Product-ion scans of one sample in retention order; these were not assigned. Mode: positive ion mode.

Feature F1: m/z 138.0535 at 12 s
58.066: 1;
69.031: 1;
72.935: 2;
78.036: 2;
79.037: 1;
81.937: 18;
83.935: 2;
86.035: 3;
92.049: 5;
93.054: 2;
94.070: 3;
96.079: 8;
97.077: 1;
97.995: 1;
110.062: 5;
122.060: 3;
122.937: 2;
138.056: 100

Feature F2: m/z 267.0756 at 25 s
132.036: 31;
143.027: 11;
147.030: 8;
152.061: 21;
152.842: 5;
176.044: 45;
178.042: 5;
182.001: 32;
192.051: 15;
203.067: 100;
204.066: 16;
207.084: 19;
208.129: 20;
211.127: 50;
237.117: 13;
242.097: 8;
253.151: 38

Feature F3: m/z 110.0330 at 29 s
54.024: 100;
55.028: 6;
55.044: 2;
55.925: 3;
56.015: 2;
57.923: 2;
65.029: 3;
66.009: 2;
67.042: 2;
79.044: 2;
80.037: 2;
81.930: 4;
82.017: 28;
82.052: 3;
82.937: 3;
83.024: 3;
93.029: 2;
94.035: 4

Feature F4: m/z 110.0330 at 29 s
54.024: 87;
55.019: 92;
55.044: 4;
55.922: 25;
56.038: 27;
56.925: 10;
57.925: 31;
65.028: 94;
65.054: 4;
66.020: 30;
66.974: 34;
78.021: 28;
80.039: 8;
81.039: 33;
92.035: 8;
94.019: 100;
95.024: 19

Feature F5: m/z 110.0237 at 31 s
54.023: 100;
55.924: 42;
56.930: 6;
66.990: 5;
67.030: 12;
69.023: 6;
70.052: 8;
71.036: 6;
81.924: 41;
82.023: 24;
82.920: 6;
82.968: 16;
83.018: 5;
84.071: 13;
84.932: 13;
85.026: 11;
93.986: 7;
94.016: 9

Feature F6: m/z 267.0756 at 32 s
86.979: 6;
128.031: 14;
154.071: 25;
176.044: 5;
190.060: 4;
197.052: 4;
203.069: 100;
211.132: 22;
225.017: 10;
238.733: 4;
242.108: 8;
251.023: 5;
252.078: 17;
265.015: 9

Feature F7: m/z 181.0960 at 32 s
56.007: 11;
56.043: 7;
70.058: 70;
73.002: 12;
81.050: 7;
83.048: 9;
84.038: 52;
85.042: 7;
96.071: 6;
110.085: 6;
117.945: 12;
124.064: 12;
125.064: 100;
126.031: 8;
137.046: 6;
140.032: 7;
153.093: 26;
155.116: 6

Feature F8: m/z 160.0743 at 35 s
55.052: 1;
83.046: 3;
94.042: 1;
104.043: 1;
105.064: 2;
115.049: 1;
117.050: 2;
118.059: 3;
120.051: 1;
130.067: 1;
132.075: 5;
133.083: 1;
136.044: 1;
144.953: 2;
147.064: 1;
148.016: 2;
160.073: 100

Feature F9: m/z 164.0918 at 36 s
70.062: 2;
80.939: 3;
91.939: 1;
92.044: 2;
93.064: 2;
104.045: 2;
110.071: 3;
111.041: 1;
121.045: 2;
121.073: 3;
124.079: 2;
135.046: 2;
136.875: 3;
138.052: 5;
146.057: 9;
149.063: 3;
152.029: 1;
164.090: 100

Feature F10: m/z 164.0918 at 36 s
55.930: 6;
69.042: 4;
71.057: 4;
77.036: 4;
91.051: 4;
94.060: 4;
118.058: 4;
120.040: 18;
121.047: 18;
122.055: 9;
135.087: 3;
137.966: 6;
146.061: 8;
149.065: 8;
149.079: 3;
149.100: 5;
162.074: 8;
164.090: 100

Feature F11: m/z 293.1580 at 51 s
70.061: 12;
82.991: 3;
83.058: 4;
88.069: 4;
112.082: 5;
113.068: 7;
122.058: 6;
126.085: 4;
129.107: 11;
147.038: 100;
147.118: 9;
148.043: 6;
164.087: 7;
204.099: 5;
216.101: 7;
235.110: 4;
259.095: 5;
275.149: 6

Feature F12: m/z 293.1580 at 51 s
55.012: 6;
70.060: 19;
73.020: 4;
91.050: 59;
112.079: 5;
119.044: 61;
120.043: 7;
144.971: 4;
146.066: 5;
146.077: 4;
147.038: 100;
148.041: 14;
152.066: 5;
173.062: 4;
176.085: 8;
176.135: 6;
183.061: 4;
257.115: 5

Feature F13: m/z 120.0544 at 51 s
65.034: 30;
66.038: 12;
67.023: 35;
67.048: 28;
77.034: 17;
80.048: 9;
91.050: 13;
92.047: 31;
93.063: 18;
94.058: 45;
94.988: 30;
95.079: 25;
96.036: 13;
97.004: 10;
103.048: 100;
104.050: 25;
107.075: 41;
108.039: 14

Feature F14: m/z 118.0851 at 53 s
55.016: 3;
58.062: 4;
59.061: 3;
59.072: 10;
65.037: 19;
74.057: 3;
77.037: 2;
80.027: 2;
90.902: 2;
91.052: 11;
92.048: 18;
93.030: 6;
93.056: 3;
93.068: 5;
94.036: 2;
94.064: 2;
103.051: 5;
118.084: 100

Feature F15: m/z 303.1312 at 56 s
65.029: 6;
86.049: 2;
112.061: 5;
115.045: 6;
116.029: 5;
160.020: 3;
195.084: 30;
207.078: 7;
244.090: 6;
259.005: 16;
260.089: 4;
261.113: 3;
277.114: 3;
285.112: 100;
286.115: 15;
287.122: 7;
288.122: 5

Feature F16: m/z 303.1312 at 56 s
100.102: 3;
115.026: 2;
120.031: 3;
146.047: 3;
177.041: 4;
195.080: 68;
196.080: 9;
207.082: 4;
209.092: 3;
225.091: 13;
235.079: 2;
249.093: 5;
257.075: 3;
267.100: 5;
279.117: 3;
285.111: 100;
286.116: 22;
287.117: 3

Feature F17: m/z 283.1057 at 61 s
134.047: 12;
169.067: 17;
195.046: 12;
211.072: 17;
211.087: 16;
235.074: 9;
239.067: 52;
240.077: 18;
241.076: 11;
247.075: 14;
249.092: 21;
255.103: 12;
265.085: 16;
266.091: 11;
266.113: 20;
267.102: 100;
268.102: 18;
269.120: 20

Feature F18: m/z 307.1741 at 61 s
89.054: 42;
95.038: 40;
134.999: 16;
177.041: 100;
181.123: 15;
187.057: 19;
204.815: 20;
215.070: 30;
248.112: 23;
258.083: 16;
277.086: 25;
280.084: 43;
281.048: 14;
290.070: 18;
290.134: 28;
292.146: 26

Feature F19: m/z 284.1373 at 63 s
151.080: 12;
152.060: 19;
167.050: 10;
181.077: 9;
207.085: 8;
222.059: 19;
223.087: 13;
240.074: 11;
241.059: 8;
249.093: 30;
250.092: 7;
254.117: 9;
266.112: 8;
267.044: 8;
267.105: 100;
268.108: 50;
268.781: 7;
269.109: 15

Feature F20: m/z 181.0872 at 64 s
69.044: 100;
69.060: 38;
96.071: 14;
125.059: 77;
127.047: 18;
135.076: 69;
138.057: 54;
153.083: 70;
153.122: 17;
154.050: 76;
155.066: 57;
163.071: 54;
164.028: 69;
164.072: 19;
165.092: 10;
168.993: 50

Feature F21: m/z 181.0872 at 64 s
52.008: 17;
56.038: 35;
57.024: 19;
69.054: 16;
70.052: 53;
77.026: 20;
83.059: 22;
90.031: 43;
101.022: 25;
117.045: 35;
126.028: 19;
127.040: 100;
128.044: 55;
130.050: 19;
134.046: 34;
154.044: 21;
166.014: 17;
179.043: 23

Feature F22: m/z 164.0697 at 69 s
79.048: 22;
80.044: 30;
80.956: 33;
82.061: 9;
103.051: 23;
109.019: 19;
109.048: 27;
113.056: 18;
117.055: 5;
120.878: 21;
136.067: 59;
138.054: 6;
139.035: 15;
140.045: 100;
147.036: 24;
147.077: 13;
150.025: 15;
150.134: 17

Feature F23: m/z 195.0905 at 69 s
65.031: 7;
95.046: 12;
121.018: 16;
127.084: 10;
135.087: 9;
136.067: 8;
149.101: 40;
149.932: 6;
150.104: 4;
168.062: 8;
170.063: 11;
170.089: 3;
177.098: 16;
177.126: 4;
178.024: 9;
179.099: 4;
181.068: 7;
195.089: 100

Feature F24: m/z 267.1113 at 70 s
100.109: 4;
119.053: 6;
122.054: 8;
130.057: 18;
167.056: 15;
168.055: 11;
193.066: 5;
195.051: 8;
207.095: 4;
208.094: 5;
211.078: 28;
212.077: 4;
222.148: 4;
223.079: 100;
224.084: 9;
225.104: 5;
249.096: 26;
263.042: 4

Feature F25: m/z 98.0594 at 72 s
53.032: 7;
54.027: 4;
56.047: 5;
58.020: 2;
69.053: 7;
70.060: 100;
71.063: 8;
72.929: 1;
73.006: 3;
80.045: 4;
81.048: 1;
83.005: 6;
83.068: 4

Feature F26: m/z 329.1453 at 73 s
70.065: 3;
74.075: 29;
124.080: 58;
176.061: 51;
176.088: 32;
186.083: 42;
189.108: 21;
196.066: 43;
203.080: 44;
252.091: 38;
256.068: 18;
261.032: 100;
273.057: 14;
287.037: 13;
315.054: 26;
316.039: 16;
319.050: 72

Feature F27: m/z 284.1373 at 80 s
70.060: 9;
89.055: 14;
130.062: 91;
131.065: 12;
132.036: 11;
152.138: 16;
170.054: 25;
195.168: 8;
201.175: 7;
223.102: 10;
238.122: 7;
239.060: 6;
266.122: 7;
267.106: 32;
268.109: 8;
269.117: 16;
269.172: 7;
284.134: 100

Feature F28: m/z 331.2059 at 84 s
79.049: 67;
80.044: 55;
94.063: 84;
116.050: 67;
130.060: 65;
146.053: 76;
147.040: 92;
150.039: 60;
155.053: 82;
157.094: 58;
177.004: 78;
209.058: 57;
218.076: 61;
269.043: 59;
285.029: 59;
286.032: 63;
315.047: 100;
331.205: 59

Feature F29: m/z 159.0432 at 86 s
54.034: 2;
77.035: 15;
79.049: 3;
101.055: 1;
102.090: 7;
103.050: 22;
105.038: 5;
105.063: 5;
116.050: 3;
119.077: 2;
130.059: 6;
131.044: 100;
132.047: 4;
132.076: 7;
142.061: 1;
147.111: 1

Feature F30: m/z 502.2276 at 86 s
84.075: 19;
107.050: 12;
112.110: 7;
120.021: 13;
125.089: 33;
138.052: 17;
142.033: 10;
149.048: 14;
197.120: 24;
249.027: 7;
251.036: 7;
259.096: 10;
302.016: 19;
335.238: 8;
376.012: 8;
413.084: 7;
420.159: 17;
502.225: 100

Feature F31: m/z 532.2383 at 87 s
63.055: 1;
102.040: 2;
172.086: 2;
291.878: 1;
297.086: 3;
331.092: 1;
383.054: 1;
390.113: 1;
400.111: 2;
403.105: 1;
462.198: 1;
472.192: 1;
499.295: 1;
500.543: 1;
514.139: 5;
515.219: 1;
517.231: 1;
532.241: 100

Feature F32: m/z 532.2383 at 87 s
141.072: 5;
178.134: 2;
200.159: 4;
234.105: 3;
240.192: 1;
300.111: 2;
308.096: 2;
317.088: 3;
321.151: 2;
356.163: 5;
370.111: 2;
378.089: 5;
408.223: 2;
443.080: 3;
457.719: 1;
469.034: 2;
501.245: 3;
532.240: 100

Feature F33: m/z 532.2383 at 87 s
95.046: 21;
98.062: 21;
100.072: 10;
108.043: 14;
116.041: 10;
169.024: 27;
187.092: 15;
220.102: 12;
255.046: 15;
334.166: 14;
339.150: 11;
356.188: 27;
357.056: 15;
365.139: 11;
375.104: 13;
390.105: 13;
432.243: 10;
532.236: 100

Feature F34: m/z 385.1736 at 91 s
96.074: 8;
102.051: 7;
117.082: 6;
120.064: 5;
131.111: 7;
149.095: 5;
188.125: 5;
213.062: 8;
224.119: 4;
257.179: 9;
273.123: 7;
325.059: 8;
326.038: 7;
367.154: 5;
370.263: 9;
371.187: 3;
371.248: 8;
385.171: 100

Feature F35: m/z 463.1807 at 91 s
115.036: 4;
151.111: 2;
152.064: 3;
172.107: 2;
305.209: 2;
313.076: 5;
315.196: 3;
319.116: 3;
334.144: 6;
342.159: 2;
353.162: 4;
368.753: 3;
421.131: 5;
445.106: 5;
445.165: 3;
447.148: 3;
447.323: 4;
463.182: 100

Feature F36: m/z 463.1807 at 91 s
84.043: 9;
138.055: 5;
152.048: 10;
153.060: 5;
187.072: 8;
195.139: 8;
199.097: 5;
219.133: 9;
236.149: 7;
242.074: 6;
243.080: 6;
392.243: 7;
429.076: 6;
434.172: 11;
446.300: 5;
447.243: 5;
448.121: 5;
463.177: 100

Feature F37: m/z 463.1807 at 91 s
71.045: 79;
101.017: 100;
124.083: 73;
130.058: 61;
142.115: 68;
151.079: 82;
152.046: 35;
206.978: 33;
207.102: 60;
208.109: 33;
235.133: 46;
275.053: 38;
318.158: 56;
337.209: 47;
363.217: 41;
402.083: 53;
445.294: 79;
448.135: 41

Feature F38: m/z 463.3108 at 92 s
89.054: 5;
167.070: 4;
189.125: 2;
203.137: 2;
217.083: 2;
243.049: 9;
271.190: 2;
277.147: 2;
308.134: 2;
327.056: 2;
333.050: 3;
338.200: 3;
352.172: 2;
416.112: 3;
419.115: 2;
431.142: 2;
448.266: 3;
463.310: 100

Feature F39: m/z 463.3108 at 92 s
86.091: 35;
91.053: 31;
105.066: 58;
106.060: 36;
110.055: 72;
120.075: 25;
136.057: 28;
159.083: 29;
160.104: 41;
219.029: 25;
230.029: 34;
230.129: 58;
249.098: 32;
265.142: 25;
321.137: 28;
331.133: 29;
448.181: 40;
463.315: 100

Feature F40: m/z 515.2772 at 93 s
59.042: 2;
109.025: 1;
177.047: 4;
189.078: 3;
218.078: 2;
233.039: 2;
237.099: 1;
242.070: 1;
353.224: 1;
369.226: 2;
411.170: 2;
428.758: 1;
454.099: 2;
455.146: 1;
499.083: 3;
499.169: 1;
499.734: 2;
515.279: 100

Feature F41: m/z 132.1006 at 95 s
51.018: 12;
58.061: 100;
59.068: 45;
60.077: 28;
62.924: 5;
65.036: 9;
73.024: 58;
77.035: 49;
79.049: 14;
80.047: 6;
91.049: 33;
104.048: 14;
105.065: 23;
106.053: 5;
115.047: 5;
116.061: 6;
117.051: 27;
118.035: 7

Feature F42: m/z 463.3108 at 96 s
108.036: 9;
122.057: 14;
126.131: 16;
144.078: 9;
151.080: 9;
194.101: 10;
207.106: 14;
221.100: 11;
228.057: 10;
265.147: 25;
271.169: 11;
305.193: 10;
307.198: 9;
323.058: 17;
323.187: 12;
351.183: 39;
427.304: 10;
463.308: 100

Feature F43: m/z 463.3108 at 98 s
86.094: 3;
136.060: 2;
212.065: 1;
235.112: 3;
277.206: 3;
299.134: 2;
300.240: 1;
335.319: 1;
339.186: 4;
341.067: 1;
342.077: 1;
351.177: 3;
359.078: 2;
373.049: 1;
431.079: 2;
447.128: 2;
449.198: 1;
463.311: 100

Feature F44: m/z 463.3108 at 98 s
83.044: 4;
111.114: 4;
135.057: 3;
144.073: 6;
152.069: 5;
154.158: 4;
163.034: 3;
211.085: 5;
273.033: 4;
290.048: 6;
306.023: 4;
310.167: 4;
351.182: 4;
361.171: 3;
405.279: 4;
430.102: 4;
449.162: 6;
463.314: 100

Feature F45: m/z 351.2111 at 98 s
72.081: 2;
121.101: 1;
139.034: 2;
158.101: 3;
230.138: 2;
235.075: 1;
255.172: 1;
259.115: 2;
285.128: 2;
292.053: 1;
293.083: 2;
309.064: 3;
310.109: 2;
313.193: 2;
326.090: 1;
333.180: 1;
336.091: 1;
351.211: 100

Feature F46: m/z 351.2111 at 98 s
62.056: 10;
124.083: 8;
136.076: 6;
144.077: 11;
149.013: 10;
156.098: 6;
167.080: 8;
239.101: 6;
263.027: 7;
277.086: 8;
292.053: 7;
294.235: 6;
295.071: 7;
305.175: 6;
326.134: 9;
333.201: 7;
333.215: 6;
351.210: 100

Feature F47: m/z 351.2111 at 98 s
91.054: 57;
105.033: 41;
105.065: 100;
107.081: 27;
120.042: 40;
134.055: 40;
148.084: 35;
153.066: 32;
163.081: 33;
185.097: 33;
190.118: 31;
207.165: 57;
219.072: 45;
234.080: 29;
238.086: 42;
259.115: 35;
268.143: 81;
336.125: 28

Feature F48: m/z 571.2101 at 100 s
87.039: 34;
121.095: 60;
138.051: 39;
145.057: 42;
158.054: 34;
187.074: 48;
188.076: 38;
195.067: 57;
229.056: 35;
277.109: 27;
333.136: 33;
380.070: 44;
394.197: 42;
409.149: 84;
410.158: 53;
445.134: 58;
516.140: 27;
571.215: 100

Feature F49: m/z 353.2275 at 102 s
58.953: 36;
79.008: 32;
80.987: 100;
88.029: 44;
91.006: 60;
108.021: 49;
115.005: 32;
160.016: 52;
161.027: 30;
184.021: 59;
208.034: 32;
208.070: 50;
210.017: 30;
265.042: 35;
267.026: 32;
281.081: 38;
292.087: 59;
318.146: 31

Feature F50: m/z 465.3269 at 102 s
115.037: 46;
142.987: 39;
152.001: 100;
153.002: 25;
307.063: 87;
323.142: 47;
343.052: 39;
363.111: 23;
364.118: 18;
371.080: 42;
411.081: 22;
420.118: 38;
420.985: 17;
425.088: 52;
425.111: 34;
447.127: 38;
447.217: 33;
450.260: 29

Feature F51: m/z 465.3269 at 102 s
56.994: 22;
72.037: 18;
105.018: 29;
113.048: 56;
123.040: 18;
130.011: 25;
152.004: 100;
153.001: 17;
187.996: 17;
201.018: 35;
202.092: 45;
220.028: 19;
224.038: 22;
229.124: 19;
323.131: 20;
347.168: 24;
412.022: 18;
447.262: 19

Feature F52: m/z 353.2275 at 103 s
218.951: 21;
252.063: 57;
309.069: 16;
328.083: 34;
335.131: 35;
337.045: 31;
338.112: 21;
338.210: 100

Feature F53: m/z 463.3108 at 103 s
93.022: 10;
107.036: 10;
109.048: 11;
112.058: 8;
114.043: 8;
152.004: 61;
207.055: 11;
208.055: 8;
209.061: 7;
221.075: 9;
279.108: 7;
291.111: 14;
292.114: 8;
335.136: 14;
351.136: 100;
352.136: 44;
445.257: 93;
446.266: 35

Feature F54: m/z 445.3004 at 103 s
81.026: 69;
215.101: 54;
301.066: 55;
339.169: 53;
364.265: 48;
367.067: 45;
403.085: 43;
409.299: 64;
428.105: 64;
430.130: 100

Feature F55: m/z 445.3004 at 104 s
71.007: 41;
74.016: 43;
84.035: 80;
91.007: 60;
105.022: 75;
131.007: 41;
134.030: 70;
148.056: 68;
194.052: 40;
200.022: 62;
207.055: 100;
208.060: 53;
221.077: 47;
232.090: 42;
291.122: 50;
305.119: 62;
354.093: 60;
412.224: 41

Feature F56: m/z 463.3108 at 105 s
119.035: 34;
152.015: 35;
153.007: 38;
184.023: 30;
211.021: 27;
221.823: 20;
261.083: 23;
279.118: 69;
293.123: 54;
293.139: 34;
324.141: 22;
333.114: 22;
335.143: 34;
351.144: 73;
352.141: 22;
445.252: 100;
445.274: 47;
446.262: 64

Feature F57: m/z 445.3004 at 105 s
140.013: 30;
171.047: 31;
172.113: 100;
205.099: 49;
265.097: 34;
277.065: 26;
288.095: 41;
333.139: 50;
336.030: 31;
345.157: 40;
369.084: 49;
389.074: 38;
412.203: 35;
413.162: 36;
413.201: 24

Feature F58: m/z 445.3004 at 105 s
55.012: 55;
96.027: 63;
110.031: 59;
116.046: 89;
136.010: 61;
143.037: 83;
146.042: 50;
151.020: 66;
185.050: 69;
207.053: 78;
227.129: 52;
273.022: 56;
284.991: 54;
289.127: 100;
316.153: 52;
344.071: 50;
359.128: 57;
370.082: 50

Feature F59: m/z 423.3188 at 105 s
70.020: 13;
114.039: 11;
122.986: 7;
131.064: 5;
175.074: 12;
191.090: 7;
237.069: 7;
257.146: 6;
269.139: 11;
271.143: 11;
275.161: 6;
285.159: 12;
308.100: 6;
387.268: 6;
388.248: 9;
405.262: 100;
406.263: 43;
407.262: 13

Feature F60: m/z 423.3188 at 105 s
81.022: 25;
98.994: 12;
112.025: 16;
114.041: 100;
130.021: 11;
131.067: 97;
157.041: 30;
173.076: 19;
185.960: 12;
191.084: 23;
198.078: 22;
203.084: 17;
209.099: 12;
364.233: 11;
395.162: 13;
405.263: 34;
406.272: 17;
407.088: 11

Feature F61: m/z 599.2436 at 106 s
121.052: 2;
122.019: 4;
158.990: 3;
177.017: 5;
203.127: 5;
208.077: 2;
275.023: 3;
283.031: 3;
303.061: 9;
338.222: 3;
408.129: 2;
437.149: 100;
438.147: 37;
439.144: 10;
465.125: 6;
466.132: 5;
540.047: 3;
596.196: 3

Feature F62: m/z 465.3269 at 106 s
59.018: 47;
102.010: 70;
120.015: 62;
130.005: 41;
149.041: 85;
165.081: 59;
169.041: 38;
200.023: 42;
226.028: 58;
269.936: 100;
295.161: 47;
295.987: 82;
296.177: 40;
324.156: 46;
342.962: 58;
349.125: 43;
447.266: 49;
448.283: 48

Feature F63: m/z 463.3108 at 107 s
120.013: 87;
183.049: 96;
188.959: 39;
249.087: 28;
271.048: 45;
271.088: 65;
295.167: 79;
318.122: 100;
334.067: 41;
351.263: 33;
352.142: 46;
375.061: 77;
377.177: 25;
404.163: 93;
423.478: 51;
447.047: 25;
447.169: 64;
449.271: 43

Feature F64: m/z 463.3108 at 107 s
81.024: 100;
120.012: 91;
151.999: 55;
152.998: 39;
163.087: 47;
168.084: 37;
187.092: 69;
201.050: 49;
206.098: 65;
237.004: 30;
279.110: 34;
345.170: 30;
353.040: 32;
370.228: 32;
423.782: 31;
445.253: 33;
446.164: 75;
447.158: 42

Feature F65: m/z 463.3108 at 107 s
79.008: 41;
109.984: 43;
136.024: 53;
151.020: 47;
154.009: 44;
209.036: 47;
211.025: 86;
231.054: 48;
265.099: 50;
272.038: 41;
273.098: 41;
280.121: 41;
284.025: 61;
293.135: 100;
351.144: 51;
353.150: 63;
361.017: 44;
445.257: 68

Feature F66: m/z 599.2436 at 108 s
245.009: 6;
281.080: 6;
299.086: 33;
303.072: 14;
308.043: 8;
425.104: 22;
437.146: 100;
438.142: 62;
439.166: 9;
441.123: 4;
448.115: 6;
456.137: 8;
465.125: 28;
465.389: 5;
466.135: 15;
486.074: 9;
514.238: 5;
583.367: 4

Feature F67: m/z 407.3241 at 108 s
55.015: 10;
57.029: 8;
67.010: 16;
69.027: 14;
69.957: 7;
72.000: 47;
72.037: 40;
73.037: 8;
79.008: 10;
81.025: 8;
83.007: 7;
95.035: 9;
114.042: 100;
131.067: 15;
132.070: 8;
133.049: 7;
134.051: 6;
242.046: 7

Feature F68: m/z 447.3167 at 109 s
137.062: 2;
155.068: 3;
182.085: 6;
186.021: 3;
229.162: 2;
242.106: 2;
253.128: 2;
272.118: 3;
288.163: 3;
323.237: 4;
335.194: 2;
344.257: 4;
348.191: 2;
363.161: 3;
395.154: 2;
406.101: 2;
406.153: 2;
447.317: 100

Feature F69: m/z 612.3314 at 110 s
140.064: 2;
154.047: 4;
182.094: 2;
256.073: 3;
284.080: 2;
298.087: 20;
299.093: 7;
304.210: 3;
314.082: 2;
315.087: 3;
316.094: 6;
327.052: 2;
337.224: 13;
339.225: 2;
379.240: 4;
428.184: 5;
481.279: 5;
612.335: 100

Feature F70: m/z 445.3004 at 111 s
135.062: 79;
197.027: 90;
233.136: 100;
410.227: 66;
430.253: 62

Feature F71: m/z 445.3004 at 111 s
55.015: 35;
59.007: 31;
68.015: 32;
69.026: 31;
72.041: 38;
94.015: 27;
94.984: 31;
122.006: 47;
135.002: 61;
136.011: 50;
147.040: 28;
171.065: 29;
194.050: 27;
207.054: 100;
215.956: 35;
304.143: 32;
337.159: 38;
427.239: 58

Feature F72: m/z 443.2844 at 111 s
59.006: 52;
68.989: 57;
72.036: 59;
93.022: 33;
122.007: 46;
135.001: 36;
136.018: 40;
144.028: 44;
148.027: 37;
164.053: 41;
207.055: 100;
208.066: 43;
209.095: 32;
222.077: 35;
265.093: 45;
335.139: 62;
341.124: 32;
427.246: 94

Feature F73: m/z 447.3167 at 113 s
71.003: 49;
81.981: 37;
84.981: 34;
94.990: 44;
109.050: 23;
122.007: 60;
136.004: 40;
143.992: 24;
157.046: 26;
158.040: 26;
207.051: 93;
211.035: 29;
214.028: 45;
290.045: 20;
335.156: 100;
335.193: 22;
336.141: 43;
429.259: 100

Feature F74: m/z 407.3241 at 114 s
54.979: 7;
55.014: 9;
67.011: 14;
69.026: 40;
70.030: 6;
72.002: 21;
72.036: 94;
80.987: 7;
82.018: 6;
91.005: 13;
93.024: 7;
107.002: 6;
107.033: 6;
114.042: 100;
115.045: 9;
116.043: 7;
131.031: 5;
131.071: 15

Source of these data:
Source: Antarctic bacteria
MS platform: Agilent QTOF
Treatment: untreated control
Medium: ISP2
Dataset: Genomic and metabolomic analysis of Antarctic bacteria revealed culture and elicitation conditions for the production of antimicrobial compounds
